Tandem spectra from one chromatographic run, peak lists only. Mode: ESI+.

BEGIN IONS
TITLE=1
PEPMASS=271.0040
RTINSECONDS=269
96.0077 4
97.0617 6
97.9756 8
103.0555 7
109.0250 7
112.9225 9
115.0495 11
124.0144 9
125.0189 9
131.0494 8
132.0561 9
133.0644 6
137.0192 9
152.0116 21
154.0148 9
166.9901 6
167.0351 100
167.0698 5
168.0425 16
168.1978 3
170.0258 5
171.1227 2
173.9329 11
211.0890 8
230.9377 6
END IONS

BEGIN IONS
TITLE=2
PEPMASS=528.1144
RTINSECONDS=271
133.0599 29
140.9612 23
144.0802 55
156.0793 26
174.1264 38
175.1393 32
178.8628 25
185.1050 38
185.9915 29
186.1055 33
199.2117 25
211.0902 34
220.1780 27
234.1358 43
237.9559 34
256.1118 24
261.1099 37
282.1626 66
283.1735 32
291.9075 27
309.0732 25
310.1580 100
311.1644 30
322.1764 25
348.1620 29
357.0340 24
366.0785 27
400.2019 24
END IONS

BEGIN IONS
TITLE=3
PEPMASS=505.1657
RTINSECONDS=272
149.1146 100
173.0496 69
217.0351 78
225.1165 49
227.1277 65
261.0982 86
261.9893 100
263.0927 29
293.0783 73
293.1703 71
305.0519 47
332.2166 73
337.1685 63
353.8969 76
371.0824 86
389.3025 63
389.7150 51
406.9494 65
466.2850 10
471.8801 18
484.9833 59
500.4541 55
501.5098 29
502.3080 43
END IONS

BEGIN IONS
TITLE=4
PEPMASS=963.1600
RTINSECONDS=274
135.1177 11
163.0007 8
163.1440 8
175.1570 7
181.0072 8
185.0072 7
187.0582 49
191.1814 12
199.0208 22
203.1806 7
214.8910 7
217.0341 18
259.0405 7
261.1862 8
345.0785 100
346.0808 27
363.0895 15
369.2722 7
394.3541 9
440.3495 9
623.3959 13
624.3751 10
641.4010 85
642.4044 57
643.4038 10
802.4282 7
816.8236 7
817.4171 8
END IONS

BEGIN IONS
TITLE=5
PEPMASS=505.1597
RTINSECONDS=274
141.0366 100
174.1324 66
178.9984 63
185.0099 74
187.0132 55
203.0189 66
205.0288 65
215.0573 71
249.9193 50
252.2056 53
259.0501 61
261.0303 50
274.9842 90
280.1103 45
293.0882 69
298.0565 66
299.1845 65
310.0777 55
313.2118 55
342.2192 52
380.6642 45
405.0441 85
411.3451 44
419.2214 66
440.8340 61
444.2924 52
466.1986 60
503.3294 71
END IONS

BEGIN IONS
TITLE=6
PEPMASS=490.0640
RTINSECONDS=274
112.9203 21
129.0543 24
140.9881 24
147.0520 35
149.0853 25
159.0007 27
160.0199 21
171.0289 30
185.0370 24
187.0562 100
191.1814 22
202.9792 22
205.0003 21
219.0097 23
231.2250 22
241.2149 23
253.2719 22
261.0271 51
277.0147 21
278.0256 21
287.0006 21
291.0270 24
307.0222 21
309.0656 21
319.0470 23
373.0414 22
440.3745 21
477.2993 35
END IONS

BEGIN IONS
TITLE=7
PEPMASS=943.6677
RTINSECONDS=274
111.0452 31
129.0553 23
133.0574 16
141.0183 33
147.0648 38
147.1210 17
149.1332 43
159.0264 27
177.0810 17
189.1649 23
191.1799 46
195.0646 21
201.0782 16
201.1620 24
203.1776 51
205.1948 22
235.1710 18
247.1717 23
249.1860 31
252.0602 15
255.0786 18
255.1028 15
261.1838 21
287.0773 16
305.0873 17
439.3535 100
441.3921 16
550.4877 17
END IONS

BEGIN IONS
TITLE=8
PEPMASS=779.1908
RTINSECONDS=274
111.0471 11
121.1013 21
129.0539 14
135.1174 13
147.0681 23
147.1176 17
149.1334 15
159.0298 11
163.1508 19
175.1466 18
177.1625 13
189.1628 30
191.1792 70
192.1840 24
201.1624 18
203.1792 70
204.1825 14
205.1938 26
215.1821 12
217.1972 15
235.1686 15
247.1720 29
249.1842 20
250.1908 14
393.3519 29
411.3641 12
439.3546 100
440.3622 36
END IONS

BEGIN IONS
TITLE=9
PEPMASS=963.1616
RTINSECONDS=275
123.1144 5
135.1142 5
182.0117 5
185.0412 11
187.0581 61
188.0618 9
189.1607 6
190.1725 5
191.1761 10
199.0216 19
201.1662 8
203.1758 5
205.1952 8
217.0315 18
247.1693 8
277.0265 5
345.0792 100
346.0850 8
347.0896 7
363.0861 12
393.3437 9
439.3535 11
623.3896 6
641.4005 91
642.4022 50
643.4085 9
817.4190 15
835.4119 5
END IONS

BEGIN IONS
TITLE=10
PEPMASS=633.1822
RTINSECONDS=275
105.0702 12
107.0858 17
109.0998 10
119.0886 15
121.1030 14
133.1019 12
135.1174 10
146.9301 8
147.1143 21
149.1310 8
153.0927 11
161.1329 24
163.1464 20
177.1612 10
189.1642 34
191.1779 72
192.1827 15
203.1786 100
204.1828 27
205.1932 14
215.1778 10
217.1947 23
221.1869 17
235.1734 9
249.1852 33
393.3452 16
439.3580 25
440.3668 8
END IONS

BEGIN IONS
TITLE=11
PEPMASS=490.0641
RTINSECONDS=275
124.9946 52
137.1308 63
140.9820 51
147.1160 63
149.0292 63
163.0297 49
182.9715 48
187.0592 93
187.1518 49
190.9913 55
195.0060 66
203.0159 46
210.2076 51
219.0202 100
231.0220 51
235.1727 48
259.0097 98
275.9484 53
277.0290 88
287.0070 54
319.0476 54
320.0357 56
368.6945 55
380.0660 56
398.0698 48
475.1662 76
477.2953 63
482.2685 48
END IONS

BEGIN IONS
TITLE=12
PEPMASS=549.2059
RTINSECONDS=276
105.9709 26
107.0842 31
107.0987 29
111.0459 27
119.0844 30
133.1032 58
147.1170 26
155.0934 32
161.1323 28
163.1110 25
182.1110 31
183.0361 29
187.1455 46
189.1591 76
190.1808 28
191.1788 31
192.1814 36
201.1582 32
203.1790 100
204.1801 51
213.0131 28
215.1155 27
215.1855 37
243.2466 31
261.1169 29
283.2096 54
309.0844 47
493.2838 27
END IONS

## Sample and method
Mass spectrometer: maXis
Method: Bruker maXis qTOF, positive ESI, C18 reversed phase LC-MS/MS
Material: natural product library compound MLS001141399
Run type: standard
Data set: NIH Natural Products Library
